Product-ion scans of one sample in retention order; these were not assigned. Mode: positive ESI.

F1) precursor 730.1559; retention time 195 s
- over 50%: 285.076
- 15 to 50%: 377.055, 625.103, 607.093
- 4 to 15%: 286.080, 359.044, 626.107, 378.057, 341.033
- up to 4%: 608.096, 270.052, 242.058, 362.031, 360.049

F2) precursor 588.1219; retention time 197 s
- over 50%: 285.075
- 15 to 50%: 377.053
- 4 to 15%: 359.045, 341.032, 286.079, 270.051, 378.064
- up to 4%: 362.029, 360.050, 390.210, 296.991, 184.054, 431.239, 242.055, 571.063, 215.065, 257.179, 300.280, 255.159, 316.031, 342.035

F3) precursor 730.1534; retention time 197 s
- over 50%: 285.077, 377.056
- 15 to 50%: 625.104, 286.081
- 4 to 15%: 359.047, 653.083, 626.110, 378.062, 363.027, 360.053, 712.291, 608.073
- up to 4%: 367.269, 154.988, 395.158, 607.097, 330.867, 385.121, 270.059, 341.029, 359.090, 269.030, 230.087, 130.044, 187.039, 217.166, 623.027, 258.043, 460.175, 428.038, 396.736, 134.068, 325.070, 197.047, 637.099, 604.008

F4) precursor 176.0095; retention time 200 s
- over 50%: 95.010, 104.014
- 15 to 50%: 86.003, 116.006
- 4 to 15%: 96.000, 87.003, 100.975, 109.988, 107.002, 125.009, 91.918
- up to 4%: 146.007, 86.074, 176.006, 107.993, 105.002, 76.997, 95.111, 80.010

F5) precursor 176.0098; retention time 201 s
- over 50%: 95.009
- 15 to 50%: 116.006, 104.014, 76.996, 95.997
- 4 to 15%: 86.003, 125.010, 117.001, 107.001, 90.915, 147.005
- up to 4%: 103.999, 107.991, 118.004, 97.003, 77.985, 108.892, 105.014, 86.986, 87.052, 129.009, 95.130, 137.003

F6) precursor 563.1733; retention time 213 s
- over 50%: 295.098
- 15 to 50%: 563.178
- 4 to 15%: 137.023, 296.098, 265.083, 280.073, 269.081, 225.098, 250.061, 267.107, 281.080
- up to 4%: 155.053, 208.092, 247.078, 191.062, 265.112, 128.065, 219.074, 109.027, 237.093, 383.228, 477.141, 275.311, 544.345, 131.047

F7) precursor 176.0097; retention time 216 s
- over 50%: 95.008
- 15 to 50%: 104.016, 86.003, 76.998
- 4 to 15%: 116.004, 86.995, 95.997, 107.001, 146.007, 87.999, 97.993, 116.993, 77.986, 125.013, 147.003, 105.002
- up to 4%: 94.869, 116.145, 126.008

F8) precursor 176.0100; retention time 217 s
- over 50%: 95.008, 104.015
- 15 to 50%: 86.005, 116.010
- 4 to 15%: 77.985, 76.999, 86.993, 118.001, 125.010, 85.990, 146.006, 97.997
- up to 4%: 120.959, 95.994, 97.003, 87.992, 92.956, 87.037

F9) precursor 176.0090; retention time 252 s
- over 50%: 95.010
- 15 to 50%: 116.005, 104.014
- 4 to 15%: 102.043, 146.006, 102.952, 125.009

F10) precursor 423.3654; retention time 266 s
- over 50%: 133.102, 423.364, 159.119, 109.102, 119.086, 121.102
- 15 to 50%: 131.085, 107.084, 405.360, 217.198, 259.243, 157.101, 93.071, 227.181, 179.148, 147.120, 161.135, 205.165, 219.182, 91.056, 189.164, 201.166, 231.176, 187.149, 257.243, 406.362, 149.137, 199.147, 148.126, 185.136, 200.868, 79.051, 245.264, 233.204
- 4 to 15%: 81.076, 146.106

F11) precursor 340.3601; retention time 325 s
- over 50%: 340.362
- 15 to 50%: 88.075
- 4 to 15%: 256.910, 169.954
- up to 4%: 153.993

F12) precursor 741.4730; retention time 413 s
- over 50%: 663.455, 607.392, 495.267
- 15 to 50%: 439.206, 383.141, 496.269, 551.334, 664.462, 327.082, 440.203
- 4 to 15%: 608.404, 552.333, 328.085, 251.049, 363.181, 307.104, 685.436, 497.261, 384.151, 91.049, 663.373
- up to 4%: 665.471, 80.952, 220.984, 308.221, 473.064, 119.043, 553.340, 663.713, 695.069, 495.168, 378.318, 548.454, 469.351, 551.247

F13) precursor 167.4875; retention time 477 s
- over 50%: 100.003, 101.999
- 15 to 50%: 138.992, 120.984, 96.026, 111.006, 108.014, 102.996, 155.958, 96.015, 91.986, 154.974, 102.048, 109.005, 101.007
- 4 to 15%: 152.924, 100.988, 155.025, 124.991, 138.021, 92.991, 162.009, 108.959, 140.931, 152.006, 82.976, 87.015, 77.007, 111.071, 157.986

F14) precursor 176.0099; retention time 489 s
- over 50%: 95.010, 104.015
- 15 to 50%: 86.002, 116.006, 96.000, 125.010
- 4 to 15%: 107.000, 137.005, 146.008, 94.971, 95.078, 116.968, 86.994, 155.944, 102.952, 152.989, 108.008, 85.912
- up to 4%: 118.948, 94.895, 121.151, 138.973, 119.915

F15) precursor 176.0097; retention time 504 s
- over 50%: 95.009
- 15 to 50%: 86.003, 116.006, 104.014
- 4 to 15%: 96.004, 125.014, 118.993, 76.999, 77.982
- up to 4%: 107.001

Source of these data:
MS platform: Maxis II HD Bruker q-TOF
Material: 7-hydroxy-3-(4-methoxyphenyl)chromen-4-one
Run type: standard
Data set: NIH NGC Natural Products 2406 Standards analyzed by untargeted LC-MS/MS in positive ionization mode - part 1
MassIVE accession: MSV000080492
